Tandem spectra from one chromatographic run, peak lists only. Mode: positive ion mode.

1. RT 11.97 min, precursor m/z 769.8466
{769.850, 9999}|{226.949, 1145}|{634.436, 940}|{706.479, 812}|{703.514, 712}|{706.148, 685}|{635.442, 603}|{706.809, 520}
{362.923, 396}|{704.518, 388}|{707.142, 355}|{749.826, 273}|{767.609, 260}|{767.515, 228}|{634.566, 193}|{766.738, 185}
{736.495, 183}|{767.015, 183}|{632.550, 182}|{755.489, 180}|{766.505, 172}|{766.612, 166}

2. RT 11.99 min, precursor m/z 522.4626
{522.462, 9999}|{504.452, 6816}|{519.464, 3049}|{505.452, 2614}|{520.470, 2490}|{506.458, 684}|{520.334, 620}|{386.372, 472}
{519.330, 402}|{519.821, 303}|{502.431, 292}

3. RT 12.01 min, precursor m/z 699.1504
{634.439, 9999}|{438.287, 6108}|{467.306, 6030}|{409.264, 4790}|{496.327, 4243}|{380.243, 4082}|{447.290, 3979}|{525.348, 3327}
{389.249, 3261}|{696.581, 3254}|{467.803, 2981}|{635.440, 2763}|{371.239, 2759}|{226.949, 2697}|{554.367, 2597}|{525.847, 2512}
{351.219, 2405}|{496.828, 2261}|{438.784, 2170}|{505.332, 2170}|{695.569, 2129}|{175.131, 2059}

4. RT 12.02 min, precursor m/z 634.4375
{634.439, 9999}|{226.950, 1810}|{158.963, 698}|{631.419, 503}|{630.917, 468}|{631.170, 398}|{283.262, 377}|{631.505, 332}
{90.975, 315}|{632.521, 313}|{632.565, 250}|{630.665, 157}|{284.260, 136}|{632.423, 136}|{307.264, 135}|{362.923, 128}
{631.690, 124}|{309.275, 112}

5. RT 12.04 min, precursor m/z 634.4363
{634.440, 9999}|{226.950, 2076}|{630.915, 728}|{158.963, 712}|{631.173, 476}|{632.536, 352}|{631.560, 348}|{632.576, 292}
{283.264, 287}|{362.923, 258}|{631.526, 230}|{631.406, 214}|{90.978, 202}|{309.278, 173}|{307.264, 164}|{227.952, 151}
{631.927, 148}|{281.247, 140}|{311.292, 107}

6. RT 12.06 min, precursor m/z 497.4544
{158.964, 9999}|{494.563, 6376}|{226.951, 5825}|{90.975, 4375}|{494.447, 3476}|{112.086, 3359}|{495.566, 3305}|{497.450, 3305}
{70.065, 2927}|{495.437, 2844}|{386.373, 2685}|{495.461, 2553}|{108.079, 1507}|{477.415, 946}|{387.378, 739}|{109.083, 603}
{365.137, 562}|{227.958, 526}|{495.240, 485}|{480.429, 479}|{495.331, 461}

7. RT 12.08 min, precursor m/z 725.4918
{706.480, 9999}|{706.145, 9125}|{706.815, 6030}|{707.148, 2798}|{725.492, 2656}|{707.483, 633}|{722.223, 298}|{722.472, 277}
{707.816, 253}|{706.044, 242}|{590.546, 205}|{723.595, 186}|{722.727, 179}|{722.608, 134}|{706.580, 131}|{706.338, 126}
{706.646, 124}|{721.830, 117}|{722.160, 115}|{706.900, 114}|{721.974, 112}|{591.551, 104}

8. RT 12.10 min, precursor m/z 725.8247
{706.480, 9999}|{706.146, 9345}|{706.814, 5493}|{725.829, 3174}|{707.148, 2627}|{707.484, 863}|{707.818, 286}|{722.475, 223}
{722.223, 187}|{723.604, 176}|{722.724, 165}|{711.209, 143}|{590.544, 140}|{724.253, 112}|{705.773, 104}

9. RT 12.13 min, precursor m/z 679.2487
{365.134, 9999}|{337.104, 4155}|{366.138, 2688}|{677.455, 1459}|{676.453, 1266}|{677.699, 1139}|{338.106, 1100}|{677.545, 782}
{226.952, 496}|{676.591, 478}|{677.350, 457}|{635.439, 450}|{367.136, 366}|{634.432, 331}|{666.449, 250}|{463.355, 239}
{410.236, 232}|{663.691, 200}|{675.855, 197}|{142.938, 188}|{665.946, 186}|{660.560, 184}

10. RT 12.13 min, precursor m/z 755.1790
{706.479, 9999}|{706.815, 8481}|{755.178, 7729}|{706.148, 5805}|{707.150, 3728}|{313.273, 2719}|{751.520, 1885}|{707.483, 1797}
{752.535, 1267}|{226.953, 721}|{705.525, 679}|{736.502, 576}|{706.087, 555}|{736.992, 550}|{736.239, 540}|{706.407, 535}
{314.275, 528}|{752.598, 450}|{753.523, 377}|{707.816, 327}|{705.479, 301}|{620.443, 294}

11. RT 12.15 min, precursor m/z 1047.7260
{1047.725, 9999}|{226.953, 1784}|{842.506, 1263}|{430.911, 869}|{158.963, 749}|{843.507, 657}|{444.942, 601}|{362.926, 575}
{840.497, 553}|{376.960, 510}|{910.492, 459}|{707.505, 439}|{704.520, 413}|{634.447, 355}|{498.901, 343}|{908.560, 285}
{703.528, 283}|{636.445, 273}|{447.911, 261}|{708.501, 258}|{294.935, 251}|{908.482, 234}

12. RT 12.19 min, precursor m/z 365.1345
{90.976, 9999}|{158.964, 6694}|{226.951, 2956}|{365.133, 2330}|{60.082, 252}|{108.985, 232}

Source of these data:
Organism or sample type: Homo sapiens
Acquired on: impact
Run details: extract: methanol-water (1:1); method: C18 reverse phase, positive ESI, Bruker Maxis Impact; material: feces; clinical group: type 1 diabetes
Project: SEED Grants - - Fecal
Keywords: GNPS, SEED Grants, Metabolomics, Fecal
